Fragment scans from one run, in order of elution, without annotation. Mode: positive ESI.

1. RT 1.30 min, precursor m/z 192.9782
135.0435 (100)
116.9649 (21)
107.0493 (17)
146.0404 (13)
104.0102 (13)
138.1300 (13)
149.1046 (11)
154.9407 (11)
104.9653 (10)
80.9933 (10)
146.0629 (10)
148.9767 (10)
82.9328 (9)
97.9644 (9)

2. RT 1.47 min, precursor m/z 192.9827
107.0476 (100)
135.0431 (74)
166.9624 (9)
99.0030 (9)
103.0320 (9)
102.9540 (9)
106.0726 (9)
186.9351 (8)
122.0222 (8)
137.0445 (8)
120.0816 (8)
133.0586 (8)
150.0639 (7)
120.0202 (7)

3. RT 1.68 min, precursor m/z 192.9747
135.0437 (100)
107.0501 (34)
186.9384 (14)
168.9230 (13)
108.0515 (12)
178.9223 (9)
90.9021 (9)
126.9617 (8)
108.9594 (8)
164.9855 (8)
125.0200 (7)
144.9779 (7)
133.9667 (6)
153.1356 (5)

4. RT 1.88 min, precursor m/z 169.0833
84.9592 (100)
102.9706 (16)
88.9555 (14)
143.9948 (13)
82.0673 (12)
116.9715 (12)
120.9557 (12)
88.9822 (11)
109.0650 (11)
94.0662 (7)
85.9618 (6)
88.9069 (6)
165.9888 (5)

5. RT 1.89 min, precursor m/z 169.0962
84.9601 (100)
102.9695 (15)
98.9739 (11)
142.9843 (7)
128.9506 (7)
88.9497 (6)
149.0189 (6)
108.0343 (6)
80.9952 (6)
98.0616 (5)
155.0331 (5)
94.0704 (5)
124.9736 (5)
104.0550 (5)

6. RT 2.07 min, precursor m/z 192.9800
107.0486 (100)
135.0431 (93)
98.0625 (20)
141.9746 (15)
80.9483 (13)
80.9931 (12)
116.9636 (11)
108.0536 (11)
110.9403 (10)
118.9610 (10)
164.9797 (10)
156.9687 (9)
91.0574 (9)
122.0245 (9)

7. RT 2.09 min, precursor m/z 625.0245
622.0289 (100)
623.0331 (18)
540.0060 (15)
477.9880 (5)
393.9718 (5)
558.0181 (4)
331.9519 (3)
475.9967 (2)
455.9886 (2)

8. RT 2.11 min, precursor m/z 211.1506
84.9594 (100)
98.0599 (27)
154.0754 (16)
158.9701 (14)
166.1254 (13)
138.1255 (12)
121.0020 (12)
141.1019 (12)
178.9250 (11)
156.0090 (10)
158.9893 (10)
162.9917 (10)
189.0313 (10)
86.0984 (9)

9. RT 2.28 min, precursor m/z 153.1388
153.1369 (100)
96.0812 (19)
126.1117 (13)
115.0172 (11)
114.0415 (10)
151.1344 (10)
124.0211 (10)
100.9369 (10)
113.9619 (9)
85.0803 (8)
145.0902 (8)
125.1052 (8)
116.9284 (7)
90.9054 (7)

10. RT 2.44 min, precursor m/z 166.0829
84.9591 (100)
120.0807 (21)
102.9693 (14)
88.9974 (12)
103.0553 (11)
98.0186 (6)
151.0997 (6)
122.0194 (6)
114.0305 (6)
120.9493 (6)
156.0398 (5)
150.9657 (5)
108.0646 (5)
120.0583 (5)

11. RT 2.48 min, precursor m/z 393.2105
393.2086 (100)
84.0811 (17)
131.0031 (15)
128.0866 (12)
301.9310 (11)
231.0939 (11)
207.9528 (10)
84.9576 (8)
236.9321 (8)
271.9585 (8)
207.1056 (8)
195.0231 (7)
335.1628 (7)
96.9365 (7)

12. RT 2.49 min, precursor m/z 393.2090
393.2068 (100)
290.9853 (16)
149.0189 (15)
138.0415 (11)
254.8814 (10)
294.9868 (10)
373.1318 (10)
222.9527 (9)
317.8786 (9)
207.0396 (8)
110.0672 (8)
173.0716 (8)
86.9776 (8)
287.9449 (8)

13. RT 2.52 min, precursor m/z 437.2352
437.2358 (100)
129.1060 (15)
292.7888 (14)
84.0828 (13)
293.0695 (13)
313.8563 (13)
340.9755 (12)
320.9586 (12)
195.1493 (12)
97.9933 (12)
304.8876 (12)
292.9590 (11)
177.0926 (11)
227.1284 (11)

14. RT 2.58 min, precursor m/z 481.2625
481.2610 (100)
162.8166 (12)
340.9403 (12)
414.1920 (11)
408.9342 (10)
271.1609 (10)
476.0045 (10)
320.9490 (10)
329.9273 (10)
381.9956 (10)
392.9545 (9)
264.9669 (9)
355.8594 (9)
279.8341 (9)

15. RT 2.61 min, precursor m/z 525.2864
525.2845 (100)
164.9176 (15)
459.9627 (13)
338.9318 (11)
218.1096 (11)
366.1535 (10)
358.0152 (9)
182.9610 (9)
444.9607 (9)
271.0772 (9)
419.8972 (9)
475.9932 (9)
351.8724 (8)
239.9674 (8)

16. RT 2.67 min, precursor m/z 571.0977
301.0730 (100)
293.0133 (17)
302.0747 (14)
279.0898 (6)
303.0714 (5)
226.0253 (4)
294.0171 (3)
363.0074 (2)

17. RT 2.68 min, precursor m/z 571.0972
301.0727 (100)
302.0744 (15)
293.0123 (13)
279.0917 (10)
226.0266 (6)
303.0688 (5)
204.0468 (4)
363.0104 (4)
186.0311 (4)
344.9978 (3)
108.0441 (3)
308.9780 (2)

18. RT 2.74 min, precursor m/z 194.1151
135.0444 (100)
107.0492 (46)
108.0507 (8)
84.9629 (7)
98.9760 (5)
140.0178 (5)
138.0386 (5)
139.9571 (5)
144.0667 (5)
123.0904 (5)
137.0430 (4)
178.9885 (4)
186.9321 (4)
115.0274 (4)

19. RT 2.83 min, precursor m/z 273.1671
273.1684 (100)
156.0107 (46)
108.0433 (35)
92.0493 (21)
140.9202 (19)
248.9632 (12)
230.9332 (11)
131.0874 (11)
206.9257 (11)
118.0258 (10)
229.0503 (10)
124.9941 (9)
173.0108 (9)
208.8774 (9)

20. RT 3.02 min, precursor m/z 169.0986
84.9597 (100)
121.0842 (16)
86.9560 (13)
110.0766 (12)
122.0824 (11)
109.0987 (10)
144.9923 (10)
116.9863 (9)
132.9629 (9)
99.0051 (8)
98.9768 (7)
85.9629 (7)
130.9986 (7)
151.0135 (7)

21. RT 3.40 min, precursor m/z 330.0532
245.1106 (100)
311.0830 (90)
169.0287 (89)
156.0111 (81)
304.9158 (70)
290.9192 (63)
158.9245 (61)
277.0992 (59)
288.9393 (56)
241.0724 (55)
84.9609 (52)
156.0777 (50)
110.0592 (49)
251.0427 (49)

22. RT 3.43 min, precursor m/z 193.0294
135.0444 (100)
107.0506 (61)
84.9603 (20)
136.0505 (14)
113.9445 (11)
186.9244 (10)
148.1079 (9)
116.9348 (9)
117.9174 (8)
135.9715 (8)
107.9551 (7)
146.9988 (7)
172.0773 (7)
149.0083 (7)

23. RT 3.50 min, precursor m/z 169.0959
84.9592 (100)
98.0634 (13)
167.0225 (12)
85.9618 (10)
139.1138 (10)
153.0034 (10)
97.0088 (9)
102.9681 (9)
121.0779 (9)
149.0128 (9)
120.9831 (8)
139.0319 (8)
152.9432 (8)
97.0611 (7)

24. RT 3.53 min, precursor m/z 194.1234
135.0445 (100)
107.0494 (61)
136.0465 (18)
79.0531 (17)
98.0598 (15)
108.0516 (10)
131.0033 (10)
99.0040 (9)
117.0179 (9)
163.0278 (9)
153.0679 (8)
143.9926 (7)
177.1042 (7)
162.9203 (7)

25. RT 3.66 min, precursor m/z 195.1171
135.0432 (100)
107.0482 (43)
149.0168 (8)
170.9653 (7)
115.9598 (7)
125.9384 (6)
151.0289 (6)
165.0121 (6)
167.0179 (6)
132.9663 (5)
154.0766 (5)
124.1075 (5)
174.9703 (5)
108.0483 (4)

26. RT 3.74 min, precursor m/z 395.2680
118.0859 (100)
119.0888 (29)
345.1898 (9)
191.0844 (9)
194.9350 (8)
239.9570 (8)
252.9272 (8)
180.9516 (8)
186.9251 (8)
367.0406 (8)
127.0144 (7)
323.8454 (7)
193.0088 (7)
266.9594 (7)

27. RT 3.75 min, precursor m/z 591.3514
278.1901 (100)
279.1931 (27)
233.1314 (24)
105.0690 (6)
280.1942 (3)
117.0684 (2)
91.0547 (2)
234.1265 (2)
191.0907 (2)

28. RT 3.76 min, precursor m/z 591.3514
278.1906 (100)
279.1931 (32)
233.1319 (28)
117.0698 (6)
86.0993 (3)
91.0534 (3)
218.1105 (3)
362.9047 (3)
211.1463 (3)
191.0840 (2)
444.4160 (2)
176.9406 (2)

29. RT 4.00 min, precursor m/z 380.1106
312.1247 (100)
334.1017 (36)
335.1049 (27)
188.9657 (24)
313.1293 (22)
301.1533 (13)
158.9280 (13)
337.1232 (12)
175.0332 (11)
259.0177 (11)
284.0971 (11)
309.7490 (10)
316.1072 (9)
318.8534 (9)

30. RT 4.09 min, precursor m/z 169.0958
84.9592 (100)
110.0981 (12)
131.0022 (12)
96.0778 (11)
82.9773 (11)
88.9492 (10)
106.0746 (10)
103.0544 (10)
155.0402 (9)
131.9698 (9)
167.1018 (9)
120.9835 (8)
109.0645 (7)
85.9632 (7)

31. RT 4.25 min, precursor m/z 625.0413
622.0286 (100)
623.0314 (17)
540.0058 (11)
558.0144 (5)
477.9885 (5)
393.9701 (4)
475.9956 (4)
455.9908 (4)
415.9719 (3)
413.9797 (2)
331.9559 (2)

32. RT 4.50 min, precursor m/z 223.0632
191.0046 (100)
209.0090 (80)
207.0294 (66)
119.9619 (23)
120.0827 (23)
211.0046 (22)
90.9028 (21)
192.1147 (20)
117.0676 (20)
168.9947 (19)
94.0731 (18)
163.0397 (18)
181.0715 (18)
134.9402 (16)

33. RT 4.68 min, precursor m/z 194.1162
107.0488 (100)
135.0436 (86)
194.1126 (14)
136.0470 (14)
120.0790 (9)
116.9648 (7)
79.0561 (7)
77.0355 (6)
104.0086 (6)
129.9285 (6)
86.9528 (6)
185.0735 (6)
76.9982 (6)
98.9848 (6)

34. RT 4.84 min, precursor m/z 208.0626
184.1139 (100)
84.9587 (99)
121.0851 (71)
131.0031 (68)
194.1305 (67)
102.9710 (65)
150.8975 (65)
98.1218 (64)
208.0619 (61)
194.9620 (60)
135.0965 (59)
152.0614 (57)
183.0392 (56)
184.9715 (55)

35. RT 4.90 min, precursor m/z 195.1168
135.0434 (100)
107.0492 (79)
98.0594 (12)
97.9908 (10)
136.0482 (9)
94.8988 (8)
132.9299 (8)
174.9018 (7)
118.9178 (7)
150.9843 (7)
102.9445 (6)
193.0870 (6)
105.0451 (6)
125.9342 (4)

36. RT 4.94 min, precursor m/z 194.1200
135.0456 (100)
107.0504 (48)
194.1167 (20)
134.9531 (14)
113.9645 (9)
159.0921 (9)
105.0670 (8)
80.9918 (7)
97.0632 (6)
100.9862 (6)
165.9859 (6)
177.0027 (6)
130.8878 (6)
136.0463 (5)

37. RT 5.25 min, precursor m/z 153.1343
95.0590 (100)
82.0653 (84)
122.0162 (78)
127.0858 (71)
99.0420 (67)
103.0210 (67)
92.9026 (65)
105.0702 (62)
139.0840 (51)

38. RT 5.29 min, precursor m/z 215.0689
212.1109 (100)
158.9293 (99)
136.9590 (57)
171.1033 (52)
92.9037 (50)
178.9404 (48)
96.9866 (47)
175.0900 (39)
86.0475 (38)
133.9657 (38)
184.1082 (38)
197.9424 (38)
133.9259 (37)
180.9294 (36)

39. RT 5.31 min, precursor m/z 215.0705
184.1129 (100)
84.9968 (95)
131.9299 (77)
213.1040 (65)
103.0098 (61)
82.9796 (57)
141.1516 (54)
84.9622 (47)
99.9903 (47)
123.0254 (44)
204.0676 (43)
113.9621 (42)
133.9305 (40)
139.0132 (37)

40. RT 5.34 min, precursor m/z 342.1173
268.0948 (100)
342.1142 (72)
328.1007 (59)
333.1121 (22)
319.1017 (19)
269.0974 (17)
314.0869 (14)
286.1074 (12)
280.0659 (11)
329.1106 (10)
340.1301 (8)
186.0871 (7)
327.0788 (6)
298.0825 (6)

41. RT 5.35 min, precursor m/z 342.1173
268.0982 (100)
342.1176 (45)
328.0999 (29)
319.0972 (22)
314.0858 (19)
333.1115 (17)
269.1026 (14)
286.1114 (10)
334.1087 (8)
316.0829 (6)
212.1092 (6)
340.1326 (6)
287.1099 (4)
276.0882 (4)

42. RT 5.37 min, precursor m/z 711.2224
416.1020 (100)
398.0916 (67)
417.1054 (19)
336.1198 (14)
399.0945 (12)
337.1248 (4)
388.0706 (3)
711.2188 (3)
418.1088 (3)
400.0957 (2)

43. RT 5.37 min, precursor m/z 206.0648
184.1124 (100)
204.0600 (28)
156.0829 (22)
87.0451 (19)
103.0076 (18)
199.0544 (18)
192.9233 (16)
84.9949 (16)
105.0723 (14)
84.0503 (14)
172.0355 (13)
84.9602 (12)
185.1088 (10)
203.0270 (10)

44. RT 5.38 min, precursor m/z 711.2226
416.1019 (100)
398.0916 (65)
417.1045 (21)
336.1205 (15)
399.0959 (14)
388.0723 (6)
337.1251 (4)
418.1060 (4)
370.0610 (4)
334.0991 (3)
400.0959 (2)
711.2234 (2)

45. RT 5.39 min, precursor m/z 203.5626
184.1111 (100)
84.9979 (53)
161.0806 (38)
190.0484 (35)
168.0775 (30)
107.0013 (27)
84.9618 (24)
103.0089 (24)
171.0327 (23)
142.0688 (21)
135.0052 (20)
156.0770 (20)
190.1086 (17)
158.0357 (15)

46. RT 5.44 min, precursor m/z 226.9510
184.1118 (100)
191.1491 (88)
212.1073 (73)
128.9489 (71)
154.1570 (65)
170.0762 (65)
84.9591 (63)
169.0704 (53)
196.1062 (53)
103.0068 (52)
119.9605 (52)
149.0543 (52)
148.9006 (46)
100.9372 (45)

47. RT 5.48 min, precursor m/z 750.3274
336.1200 (100)
337.1247 (16)
437.1884 (15)
438.1977 (14)
338.1289 (7)
233.9194 (5)
663.1183 (4)
330.9290 (4)
308.0909 (4)
268.0961 (4)
273.1236 (4)
362.9202 (4)
340.8866 (4)
547.9712 (3)

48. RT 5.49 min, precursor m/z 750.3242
336.1186 (100)
337.1255 (22)
437.1983 (22)
90.9752 (5)
338.1313 (4)
438.2021 (4)
253.0670 (3)
408.9004 (2)
328.1136 (2)
441.0344 (2)
522.7850 (2)

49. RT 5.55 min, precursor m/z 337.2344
308.0904 (100)
337.2343 (73)
127.0362 (31)
90.9735 (25)
135.1195 (25)
263.0314 (23)
122.9488 (22)
170.1599 (22)
335.0220 (21)
299.0922 (21)
183.0389 (20)
230.9369 (20)
253.9373 (19)
334.8582 (19)

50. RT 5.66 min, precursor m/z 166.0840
84.9596 (100)
120.0817 (21)
103.0554 (17)
105.0613 (8)
102.9691 (7)
149.0612 (7)
121.0747 (6)
106.0637 (6)
122.0620 (6)
136.0840 (5)
116.0019 (5)
151.0306 (5)
83.0583 (5)
109.0323 (4)

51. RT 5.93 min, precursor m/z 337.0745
308.0991 (100)
85.1011 (89)
325.0004 (86)
335.1358 (83)
240.9180 (71)
109.1009 (62)
313.2008 (62)
335.1784 (62)
107.0860 (60)
125.0953 (60)
121.1010 (59)
288.0320 (59)
84.9590 (57)
111.1180 (56)

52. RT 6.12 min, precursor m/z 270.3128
270.3147 (100)
186.2256 (26)
184.2104 (25)
268.0953 (16)
103.1340 (11)
168.0845 (11)
212.1104 (11)
233.1052 (10)
79.0550 (10)
249.0970 (10)
268.2116 (10)
185.0978 (9)
187.2256 (9)
211.1345 (9)

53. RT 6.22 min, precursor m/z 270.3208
186.2213 (100)
102.1278 (77)
193.0923 (27)
230.1065 (27)
120.0896 (24)
138.9548 (24)
165.0913 (24)
167.0778 (23)
198.1128 (21)
227.1060 (21)
227.2488 (21)
184.2097 (20)
268.1076 (19)
195.8698 (16)

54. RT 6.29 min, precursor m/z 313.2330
268.0981 (100)
313.2363 (33)
237.0905 (11)
95.0824 (10)
97.0692 (10)
199.9498 (9)
200.1987 (9)
171.0981 (8)
269.0957 (8)
100.0255 (8)
212.0997 (7)
105.0689 (7)
111.1155 (7)
96.0426 (6)

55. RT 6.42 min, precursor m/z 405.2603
405.2603 (100)
339.8839 (10)
155.0715 (10)
111.0465 (9)
360.3295 (8)
371.3301 (8)
402.4062 (7)
359.1806 (6)
209.0000 (6)
200.0986 (6)
200.9519 (6)
179.0179 (5)
319.1541 (5)
388.2181 (5)

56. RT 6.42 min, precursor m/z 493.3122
493.3114 (100)
328.0432 (10)
401.2547 (9)
232.9014 (9)
310.8945 (8)
409.2586 (8)
429.2628 (8)
128.9506 (7)
381.1698 (7)
453.2643 (6)
189.0953 (6)
262.8677 (6)
327.8688 (6)
90.9733 (5)

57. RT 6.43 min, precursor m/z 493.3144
493.3129 (100)
158.9647 (20)
421.2350 (14)
156.0767 (13)
404.2898 (11)
157.0863 (10)
291.9050 (10)
454.8060 (9)
240.9150 (9)
243.1319 (8)
244.8446 (8)
184.8851 (8)
245.1162 (8)
404.9190 (7)

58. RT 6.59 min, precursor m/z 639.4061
639.4056 (100)
320.8231 (13)
209.1265 (11)
388.7779 (10)
442.9722 (10)
477.1648 (9)
234.8900 (8)
222.0693 (8)
371.1653 (8)
345.7924 (8)
377.2667 (8)
257.0445 (7)
332.0674 (7)
342.8032 (7)

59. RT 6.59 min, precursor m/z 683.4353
683.4344 (100)
206.8938 (15)
265.1067 (14)
326.9208 (12)
575.1969 (12)
339.1497 (12)
589.1078 (12)
679.4668 (11)
327.0399 (11)
345.2089 (11)
611.3324 (11)
320.8631 (11)
414.2356 (11)
418.8117 (10)

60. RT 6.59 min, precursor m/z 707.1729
707.1737 (100)
200.9492 (15)
437.1528 (12)
310.9224 (10)
316.2226 (9)
432.8662 (9)
232.9097 (9)
296.8901 (9)
363.8523 (9)
338.2347 (9)
438.1432 (9)
664.9934 (9)
352.9304 (8)
477.1697 (8)

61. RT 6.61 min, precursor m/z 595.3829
595.3820 (100)
347.7902 (18)
158.9653 (15)
446.9076 (15)
184.8888 (13)
258.0089 (10)
190.9268 (9)
123.0811 (9)
127.0417 (9)
388.8476 (9)
335.1167 (8)
200.9534 (8)
252.8869 (8)
315.1236 (8)

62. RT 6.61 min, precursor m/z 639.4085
639.4088 (100)
200.9521 (19)
396.8988 (13)
91.9805 (12)
205.0939 (12)
423.1737 (12)
90.9761 (11)
326.9154 (11)
242.8480 (11)
230.9617 (10)
637.3448 (10)
174.9535 (9)
438.1985 (9)
420.3152 (9)

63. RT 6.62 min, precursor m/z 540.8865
200.9519 (100)
226.9514 (15)
201.9505 (11)
404.9195 (10)
252.8797 (8)
336.9269 (7)
221.0735 (7)
538.3321 (7)
234.1846 (6)
311.3076 (6)
539.2740 (6)
90.9791 (6)
386.3139 (5)
464.7243 (5)

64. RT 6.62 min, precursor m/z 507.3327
507.3275 (100)
158.9634 (9)
162.9095 (9)
109.1025 (9)
121.0294 (9)
373.0241 (8)
422.2248 (8)
289.1200 (8)
123.0227 (8)
367.2999 (8)
225.9119 (7)
182.8885 (7)
294.1368 (7)
313.2685 (7)

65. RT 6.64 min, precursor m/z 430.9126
90.9771 (100)
158.9616 (69)
226.9548 (29)
429.3202 (24)
184.8874 (20)
429.1707 (13)
429.2755 (11)
275.0099 (11)
172.0865 (9)
371.2930 (9)
392.2456 (8)
198.0636 (8)
252.8762 (8)
311.3003 (8)

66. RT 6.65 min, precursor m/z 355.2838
355.2807 (100)
78.9831 (18)
80.9463 (17)
133.0697 (16)
161.1020 (12)
112.8775 (10)
169.1023 (9)
99.0242 (9)
195.1385 (9)
115.0557 (8)
182.8984 (8)
101.0407 (7)
133.0318 (7)
138.0650 (7)

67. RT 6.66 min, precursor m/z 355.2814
355.2810 (100)
95.0159 (15)
97.0457 (8)
115.0592 (7)
116.0722 (6)
90.9781 (6)
77.0040 (6)
173.0822 (6)
145.0754 (5)
129.0746 (5)
314.2189 (5)
111.0640 (5)
113.0424 (5)
317.2768 (5)

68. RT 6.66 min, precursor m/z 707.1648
707.1693 (100)
352.9050 (10)
242.9395 (10)
533.9840 (9)
169.0471 (8)
595.2626 (8)
200.9486 (8)
174.9509 (7)
366.2386 (7)
310.9284 (6)
226.9476 (6)
436.8764 (6)
128.9558 (6)
301.0950 (6)

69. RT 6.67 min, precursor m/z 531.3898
531.3824 (100)
200.9502 (20)
226.9509 (13)
90.9769 (13)
137.0956 (11)
418.2707 (10)
123.0438 (9)
529.3364 (9)
174.9676 (8)
191.0660 (7)
529.4753 (7)
331.2168 (7)
461.3639 (7)
331.1837 (6)

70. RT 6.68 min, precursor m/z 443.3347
443.3384 (100)
385.2421 (11)
107.0500 (10)
128.9528 (9)
263.1318 (9)
262.8705 (9)
181.0903 (8)
377.2146 (8)
369.1342 (8)
329.2567 (7)
225.8804 (7)
115.0777 (7)
233.0430 (6)
359.1487 (6)

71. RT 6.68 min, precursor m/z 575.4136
575.4169 (100)
346.7901 (18)
573.4001 (16)
532.2930 (14)
128.9539 (14)
185.8952 (12)
200.9567 (12)
288.9640 (11)
79.0561 (10)
106.9613 (10)
404.9994 (9)
256.0711 (9)
310.1681 (9)
351.1141 (9)

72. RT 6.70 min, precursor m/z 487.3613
487.3570 (100)
229.2379 (19)
256.2650 (16)
484.4724 (15)
90.9768 (12)
284.8171 (12)
393.3388 (12)
128.1411 (9)
302.8227 (9)
228.2288 (8)
255.1674 (8)
366.1168 (8)
451.4388 (7)
158.9646 (7)

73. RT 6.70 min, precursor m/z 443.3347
443.3347 (100)
235.1293 (4)
355.0658 (4)
397.1772 (3)
357.1709 (3)
128.9543 (3)
184.8911 (3)
302.1558 (3)
149.0432 (3)
201.0938 (3)
193.0871 (2)
406.0998 (2)
387.2321 (2)

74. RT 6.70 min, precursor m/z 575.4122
575.4156 (100)
158.9638 (13)
264.9225 (11)
132.9916 (7)
236.1632 (7)
363.1104 (7)
407.0396 (7)
573.3586 (7)
198.9546 (6)
275.0458 (6)
327.8212 (6)
242.8429 (6)
424.7539 (6)
542.3829 (6)

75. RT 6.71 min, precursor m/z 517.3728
517.3701 (100)
158.9656 (12)
184.8915 (10)
202.9024 (10)
445.3207 (10)
515.3218 (8)
277.1744 (7)
128.9505 (7)
257.2619 (7)
224.9399 (6)
515.3625 (6)
284.2693 (6)
285.2693 (6)
204.9202 (5)

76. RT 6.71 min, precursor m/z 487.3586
487.3609 (100)
90.9746 (11)
228.2364 (10)
283.2640 (9)
285.2735 (7)
200.1989 (6)
88.0700 (6)
222.9985 (6)
216.9234 (5)
484.4761 (5)
282.8148 (4)
256.2569 (4)
270.1413 (3)
485.4777 (3)

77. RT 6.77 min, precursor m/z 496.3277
158.9633 (100)
496.3284 (83)
226.9504 (75)
90.9759 (42)
204.9800 (13)
294.8614 (11)
367.2418 (10)
464.2552 (10)
106.9626 (10)
476.1478 (9)
364.8001 (9)
159.9627 (9)
353.6638 (8)
236.1359 (7)

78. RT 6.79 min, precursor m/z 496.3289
226.9516 (100)
158.9632 (81)
496.3306 (57)
90.9778 (50)
118.9722 (9)
494.5570 (9)
252.8804 (9)
357.1734 (8)
290.9049 (7)
212.2422 (7)
290.0955 (7)
437.1978 (7)
217.0392 (7)
190.9199 (7)

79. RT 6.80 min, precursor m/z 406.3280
406.3286 (100)
187.0874 (10)
347.1788 (10)
404.3188 (8)
387.2444 (7)
178.0940 (7)
291.1118 (7)
184.8862 (6)
274.1012 (6)
343.2004 (5)
293.1778 (4)

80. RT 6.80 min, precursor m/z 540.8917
200.9534 (100)
184.8900 (18)
90.9763 (15)
312.3032 (11)
226.9475 (11)
256.2685 (10)
311.2938 (9)
471.2248 (8)
284.2977 (8)
538.5759 (7)
174.9605 (7)
184.8683 (6)
283.2590 (6)
202.9597 (6)

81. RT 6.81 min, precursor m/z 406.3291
406.3275 (100)
184.8928 (18)
269.0060 (13)
247.1670 (10)
390.7565 (8)
266.1707 (8)
404.3475 (8)
132.9902 (6)
204.0612 (6)
333.2287 (6)
362.3404 (5)

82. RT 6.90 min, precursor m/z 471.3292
471.3284 (100)
200.9577 (34)
90.9749 (19)
206.9404 (19)
352.1758 (11)
201.0050 (11)
135.1185 (10)
343.2153 (9)
174.9824 (8)
434.1910 (8)
129.9554 (7)
370.2150 (7)
209.0219 (7)
468.4604 (6)

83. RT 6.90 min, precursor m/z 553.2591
553.2526 (100)
550.6315 (35)
551.6364 (13)
158.9660 (8)
238.9292 (6)
268.2994 (6)
237.1056 (5)
355.0677 (5)
210.0493 (5)
202.9975 (4)
245.0944 (4)
185.0546 (4)
250.1518 (4)
550.9793 (4)

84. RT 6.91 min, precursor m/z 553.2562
553.2548 (100)
550.6255 (26)
226.9535 (10)
419.1879 (8)
551.6102 (6)
550.5007 (6)
251.1273 (5)
141.9756 (5)
337.9713 (5)
158.9592 (5)
536.5370 (5)
162.0206 (4)
437.2808 (4)
298.3390 (4)

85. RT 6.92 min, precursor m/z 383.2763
383.2769 (100)
80.9478 (18)
184.8891 (17)
248.9910 (12)
269.2500 (11)
169.0403 (9)
237.0854 (8)
186.8904 (7)
193.0884 (7)
256.1555 (7)
365.1895 (7)
205.0774 (6)

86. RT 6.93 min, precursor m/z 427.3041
427.3052 (100)
158.9634 (98)
90.9763 (82)
301.1354 (26)
184.8876 (19)
189.0161 (17)
226.9534 (15)
425.2989 (12)
231.0889 (10)
287.1838 (9)
315.1188 (9)
211.0248 (9)
369.1880 (9)
138.0093 (8)

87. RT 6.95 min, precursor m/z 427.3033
427.3037 (100)
90.9765 (78)
158.9649 (53)
425.2942 (22)
226.9530 (13)
315.1237 (9)
293.1287 (7)
202.9011 (7)
226.0194 (6)
424.3133 (6)
379.2549 (5)
311.2849 (5)
189.0164 (5)
184.8898 (4)

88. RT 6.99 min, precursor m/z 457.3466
457.3521 (100)
184.8911 (17)
153.1628 (10)
331.1501 (10)
267.1227 (9)
455.2889 (9)
397.2620 (8)
90.9779 (8)
369.1549 (8)
185.8904 (8)
455.3278 (8)
193.0847 (7)
323.1476 (7)
357.1261 (7)

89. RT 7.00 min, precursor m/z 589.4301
589.4297 (100)
252.8721 (13)
250.1776 (10)
435.2397 (9)
184.8880 (8)
355.1460 (6)
319.2116 (5)
256.9585 (5)
485.3249 (4)
587.4019 (4)
123.1179 (4)
283.2545 (4)
463.2970 (4)
518.4030 (3)

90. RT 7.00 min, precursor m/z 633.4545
226.9512 (100)
633.4542 (83)
90.9766 (41)
158.9640 (30)
226.8776 (11)
501.1281 (8)
630.4613 (7)
352.9069 (7)
261.1047 (7)
591.2525 (7)
224.9100 (6)
303.9023 (6)
221.1096 (6)
595.4123 (6)

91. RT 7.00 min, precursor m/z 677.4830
200.9522 (100)
677.4797 (25)
336.9261 (16)
226.9571 (8)
675.4316 (8)
404.9094 (5)
472.8979 (5)
673.7687 (4)
310.9240 (3)
595.4756 (3)
184.8921 (3)
385.7795 (3)
471.3256 (3)
320.8313 (3)

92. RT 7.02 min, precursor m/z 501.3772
501.3780 (100)
90.9767 (77)
158.9640 (54)
226.9501 (50)
252.8774 (13)
435.2354 (9)
184.8902 (5)
436.2256 (4)
386.2004 (4)
167.9904 (4)
365.2305 (4)
432.9928 (4)
320.8643 (4)
383.1001 (4)

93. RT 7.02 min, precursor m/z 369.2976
369.2973 (100)
285.3004 (16)
184.8869 (13)
87.0640 (11)
149.0865 (11)
250.0215 (10)
97.1021 (10)
116.0696 (9)
81.0662 (8)
253.8770 (7)
293.1203 (7)
163.0328 (6)
366.8905 (5)

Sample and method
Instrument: maXis
Preparation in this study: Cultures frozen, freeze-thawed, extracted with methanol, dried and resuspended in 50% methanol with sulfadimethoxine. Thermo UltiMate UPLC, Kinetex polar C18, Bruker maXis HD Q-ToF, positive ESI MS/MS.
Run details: run type: pooled QC; method: polar C18 reverse phase, positive ESI, maXis Q-ToF
Study: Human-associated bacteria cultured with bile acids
